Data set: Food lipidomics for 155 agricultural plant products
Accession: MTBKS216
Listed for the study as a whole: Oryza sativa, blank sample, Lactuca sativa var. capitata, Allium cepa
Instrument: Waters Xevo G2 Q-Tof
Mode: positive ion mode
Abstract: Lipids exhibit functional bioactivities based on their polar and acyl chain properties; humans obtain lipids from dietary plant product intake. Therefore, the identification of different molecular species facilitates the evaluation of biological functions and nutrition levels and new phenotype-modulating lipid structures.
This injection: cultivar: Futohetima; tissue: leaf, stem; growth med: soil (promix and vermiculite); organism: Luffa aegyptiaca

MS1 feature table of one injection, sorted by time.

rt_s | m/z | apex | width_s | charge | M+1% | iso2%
475 | 710.465 | 4.2e2 | 15 | - | - | -
475 | 671.453 | 3.5e2 | 14 | - | - | -
477 | 926.777 | 1.2e3 | 14 | - | - | -
477 | 714.490 | 5.2e2 | 21 | - | - | -
477 | 171.151 | 3.7e2 | 15 | - | - | -
479 | 987.854 | 1.3e3 | 9 | - | - | -
479 | 1001.861 | 7.5e2 | 9 | - | - | -
479 | 1078.914 | 3.5e2 | 11 | - | - | -
481 | 832.733 | 1.5e3 | 9 | 1 | 29 | -
481 | 952.807 | 1.2e3 | 9 | - | - | -
481 | 1012.885 | 9.9e2 | 7 | - | - | -
481 | 795.730 | 7.8e2 | 9 | - | - | -
481 | 998.844 | 6.4e2 | 13 | - | - | -
481 | 987.651 | 5.0e2 | 8 | - | - | -
481 | 714.521 | 5.0e2 | 29 | - | - | -
481 | 980.816 | 4.9e2 | 7 | - | - | -
481 | 829.694 | 4.8e2 | 7 | - | - | -
481 | 978.852 | 3.6e2 | 6 | - | - | -
482 | 1027.873 | 9.8e2 | 8 | - | - | -
482 | 1026.862 | 8.8e2 | 8 | - | - | -
482 | 780.555 | 6.0e2 | 7 | - | - | -
482 | 896.554 | 6.0e2 | 6 | - | - | -
482 | 155.110 | 4.4e2 | 11 | - | - | -
482 | 129.098 | 3.5e2 | 12 | - | - | -
482 | 976.834 | 3.3e2 | 6 | - | - | -
482 | 301.214 | 3.2e2 | 25 | - | - | -
484 | 1012.839 | 1.5e3 | 10 | - | - | -
484 | 917.699 | 1.3e3 | 9 | 1 | 86 | -
484 | 1026.877 | 7.9e2 | 12 | - | - | -
484 | 535.412 | 5.7e2 | 7 | - | - | -
484 | 899.048 | 4.2e2 | 10 | - | - | -
484 | 824.766 | 3.3e2 | 7 | - | - | -
484 | 911.795 | 1.2e3 | 5 | - | - | -
484 | 1169.321 | 3.5e2 | 4 | - | - | -
484 | 149.020 | 3.3e2 | 8 | - | - | -
485 | 1027.890 | 9.3e2 | 4 | - | - | -
485 | 935.775 | 4.4e2 | 3 | - | - | -
485 | 142.122 | 4.3e2 | 30 | - | - | -
485 | 156.133 | 3.2e2 | 11 | - | - | -
485 | 158.153 | 3.2e2 | 22 | - | - | -
486 | 782.720 | 1.5e3 | 9 | - | - | -
486 | 926.814 | 9.6e2 | 3 | - | - | -
486 | 710.478 | 8.2e2 | 9 | - | - | -
486 | 984.837 | 5.8e2 | 5 | - | - | -
486 | 658.605 | 3.6e2 | 7 | - | - | -
486 | 125.106 | 5.0e2 | 25 | - | - | -
487 | 766.659 | 8.4e2 | 7 | 1 | 55 | -
487 | 963.817 | 8.2e2 | 3 | - | - | -
487 | 427.374 | 3.2e2 | 3 | - | - | -
487 | 169.137 | 8.5e2 | 16 | - | - | -
487 | 886.768 | 7.9e2 | 4 | - | - | -
487 | 783.726 | 7.8e2 | 9 | - | - | -
487 | 710.685 | 5.9e2 | 5 | - | - | -
487 | 1541.172 | 3.9e2 | 3 | - | - | -
487 | 114.087 | 3.8e2 | 2 | - | - | -
487 | 992.840 | 3.1e2 | 5 | 1 | 90 | -
488 | 188.957 | 1.1e3 | 4 | - | - | -
488 | 847.748 | 8.5e2 | 2 | - | - | -
488 | 784.590 | 4.4e2 | 15 | - | - | -
488 | 756.569 | 6.3e2 | 6 | - | - | -
488 | 671.566 | 5.7e2 | 3 | 1 | 49 | -
488 | 151.119 | 5.3e2 | 3 | - | - | -
488 | 710.467 | 3.6e2 | 3 | - | - | -
489 | 773.525 | 6.6e2 | 8 | - | - | -
489 | 723.674 | 6.1e2 | 5 | - | - | -
489 | 1069.375 | 5.2e2 | 4 | - | - | -
489 | 710.673 | 5.0e2 | 11 | - | - | -
489 | 782.572 | 4.8e2 | 9 | - | - | -
490 | 771.522 | 8.1e2 | 8 | - | - | -
490 | 688.596 | 6.8e2 | 4 | - | - | -
490 | 724.697 | 5.9e2 | 5 | - | - | -
490 | 1242.012 | 5.8e2 | 5 | - | - | -
490 | 746.675 | 5.0e2 | 4 | - | - | -
490 | 167.034 | 3.8e2 | 2 | - | - | -
490 | 156.138 | 3.7e2 | 5 | - | - | -
490 | 895.543 | 3.2e2 | 7 | - | - | -
490 | 780.561 | 6.0e2 | 7 | - | - | -
490 | 1070.341 | 5.5e2 | 4 | - | - | -
490 | 392.287 | 4.1e2 | 19 | - | - | -
490 | 1069.325 | 3.9e2 | 3 | - | - | -
491 | 665.628 | 4.0e2 | 7 | - | - | -
492 | 925.773 | 1.6e3 | 8 | - | - | -
492 | 709.657 | 1.4e3 | 10 | - | - | -
492 | 1022.896 | 8.9e2 | 9 | 1 | 75 | -
492 | 149.021 | 7.7e2 | 11 | - | - | -
492 | 967.837 | 5.3e2 | 9 | - | - | -
492 | 850.782 | 4.7e2 | 9 | - | - | -
492 | 658.622 | 4.2e2 | 5 | - | - | -
492 | 958.804 | 3.8e2 | 9 | - | - | -
492 | 894.539 | 7.1e2 | 20 | - | - | -
492 | 1000.841 | 6.9e2 | 6 | - | - | -
492 | 954.763 | 5.9e2 | 9 | - | - | -
492 | 868.739 | 5.5e2 | 6 | - | - | -
494 | 851.705 | 1.6e3 | 7 | 1 | 64 | -
494 | 917.805 | 1.1e3 | 5 | - | - | -
494 | 797.530 | 5.0e2 | 12 | - | - | -
494 | 158.154 | 3.7e2 | 15 | - | - | -
494 | 874.574 | 3.2e2 | 12 | - | - | -
496 | 1002.863 | 1.3e3 | 7 | - | - | -
496 | 944.813 | 6.4e2 | 6 | - | - | -
496 | 691.517 | 4.0e2 | 23 | - | - | -
498 | 902.798 | 1.6e3 | 14 | - | - | -
498 | 929.814 | 8.7e2 | 11 | - | - | -
498 | 835.751 | 8.7e2 | 10 | 1 | 42 | -
498 | 873.584 | 5.7e2 | 16 | - | - | -
499 | 834.763 | 1.5e3 | 9 | - | - | -
499 | 758.564 | 5.8e2 | 16 | - | - | -
499 | 171.152 | 5.3e2 | 13 | - | - | -
499 | 1012.859 | 3.1e2 | 8 | - | - | -
500 | 970.830 | 7.9e2 | 9 | - | - | -
500 | 937.803 | 7.2e2 | 5 | - | - | -
500 | 1029.888 | 6.6e2 | 8 | - | - | -
500 | 956.823 | 3.7e2 | 13 | - | - | -
501 | 689.482 | 7.4e2 | 7 | - | - | -
501 | 972.818 | 6.9e2 | 14 | - | - | -
501 | 155.119 | 4.7e2 | 23 | - | - | -
501 | 1016.874 | 3.8e2 | 14 | - | - | -
501 | 301.215 | 3.4e2 | 20 | - | - | -
502 | 183.148 | 7.4e2 | 9 | - | - | -
502 | 715.678 | 7.3e2 | 4 | - | - | -
502 | 538.443 | 6.4e2 | 13 | - | - | -
502 | 983.842 | 3.7e2 | 8 | - | - | -
502 | 139.123 | 3.5e2 | 25 | - | - | -
503 | 969.829 | 1.2e3 | 6 | - | - | -
503 | 936.796 | 7.8e2 | 7 | - | - | -
503 | 954.805 | 7.6e2 | 5 | - | - | -
503 | 217.191 | 7.2e2 | 5 | - | - | -
503 | 986.841 | 6.6e2 | 10 | - | - | -
503 | 700.657 | 6.0e2 | 6 | - | - | -
503 | 971.836 | 3.7e2 | 6 | - | - | -
504 | 714.661 | 8.9e2 | 6 | - | - | -
504 | 919.723 | 7.7e2 | 5 | - | - | -
504 | 730.645 | 7.4e2 | 5 | - | - | -
504 | 920.709 | 5.4e2 | 11 | - | - | -
504 | 864.810 | 4.0e2 | 10 | - | - | -
504 | 205.192 | 3.8e2 | 4 | - | - | -
504 | 779.468 | 3.3e2 | 5 | - | - | -
505 | 746.675 | 8.3e2 | 5 | - | - | -
505 | 919.682 | 5.3e2 | 8 | - | - | -
505 | 778.507 | 3.5e2 | 10 | - | - | -
506 | 746.683 | 8.2e2 | 8 | - | - | -
506 | 689.473 | 3.8e2 | 5 | - | - | -
506 | 952.836 | 7.3e2 | 14 | - | - | -
506 | 1064.909 | 5.3e2 | 5 | - | - | -
506 | 862.784 | 4.1e2 | 4 | - | - | -
506 | 167.030 | 3.4e2 | 8 | - | - | -
506 | 199.173 | 3.1e2 | 18 | - | - | -
507 | 1203.337 | 1.5e3 | 6 | 1 | 97 | -
507 | 996.895 | 3.7e2 | 5 | - | - | -
507 | 952.794 | 3.6e2 | 8 | - | - | -
507 | 279.157 | 3.2e2 | 11 | - | - | -
507 | 966.839 | 1.4e3 | 5 | 1 | 72 | -
507 | 1203.324 | 1.2e3 | 7 | 1 | 117 | -
507 | 1036.887 | 6.5e2 | 6 | - | - | -
507 | 151.122 | 4.1e2 | 12 | - | - | -
507 | 976.809 | 4.0e2 | 12 | - | - | -
507 | 782.561 | 3.3e2 | 11 | - | - | -
508 | 965.834 | 1.1e3 | 11 | - | - | -
508 | 953.821 | 8.2e2 | 3 | - | - | -
508 | 891.729 | 6.0e2 | 3 | 1 | 64 | -
508 | 693.442 | 4.4e2 | 17 | - | - | -
508 | 716.529 | 3.6e2 | 7 | - | - | -
508 | 895.532 | 3.5e2 | 15 | - | - | -
509 | 872.574 | 1.6e3 | 55 | - | - | -
509 | 892.748 | 9.2e2 | 4 | - | - | -
509 | 996.838 | 5.2e2 | 7 | - | - | -
509 | 957.825 | 4.6e2 | 6 | - | - | -
509 | 862.752 | 3.4e2 | 8 | - | - | -
510 | 964.850 | 9.2e2 | 6 | - | - | -
510 | 869.700 | 7.0e2 | 7 | - | - | -
510 | 863.774 | 6.7e2 | 10 | - | - | -
510 | 1002.873 | 6.0e2 | 6 | - | - | -
510 | 1391.255 | 5.7e2 | 10 | 1 | 118 | -
510 | 139.123 | 4.2e2 | 10 | - | - | -
510 | 870.754 | 3.8e2 | 6 | - | - | -
510 | 685.665 | 3.1e2 | 6 | - | - | -
510 | 979.840 | 3.0e2 | 18 | - | - | -
512 | 217.195 | 1.4e3 | 7 | - | - | -
512 | 955.852 | 1.0e3 | 8 | - | - | -
512 | 191.178 | 7.2e2 | 9 | - | - | -
512 | 896.798 | 6.9e2 | 8 | - | - | -
512 | 732.675 | 4.8e2 | 9 | - | - | -
512 | 709.593 | 4.8e2 | 10 | - | - | -
512 | 1004.881 | 4.6e2 | 13 | - | - | -
512 | 732.646 | 3.1e2 | 11 | - | - | -
514 | 893.528 | 1.2e3 | 10 | 1 | 69 | -
514 | 880.769 | 8.5e2 | 8 | - | - | -
514 | 930.805 | 8.0e2 | 14 | - | - | -
514 | 1004.852 | 4.3e2 | 10 | - | - | -
514 | 958.813 | 3.8e2 | 11 | - | - | -
516 | 990.866 | 1.6e3 | 5 | - | - | -
516 | 837.770 | 1.0e3 | 10 | - | - | -
516 | 931.842 | 7.5e2 | 7 | - | - | -
516 | 758.575 | 6.1e2 | 15 | - | - | -
516 | 395.365 | 6.0e2 | 8 | - | - | -
516 | 718.648 | 3.8e2 | 9 | - | - | -
516 | 714.513 | 7.5e2 | 10 | 1 | 31 | -
516 | 713.487 | 5.2e2 | 9 | - | - | -
516 | 689.490 | 4.9e2 | 16 | - | - | -
516 | 1005.887 | 4.6e2 | 10 | - | - | -
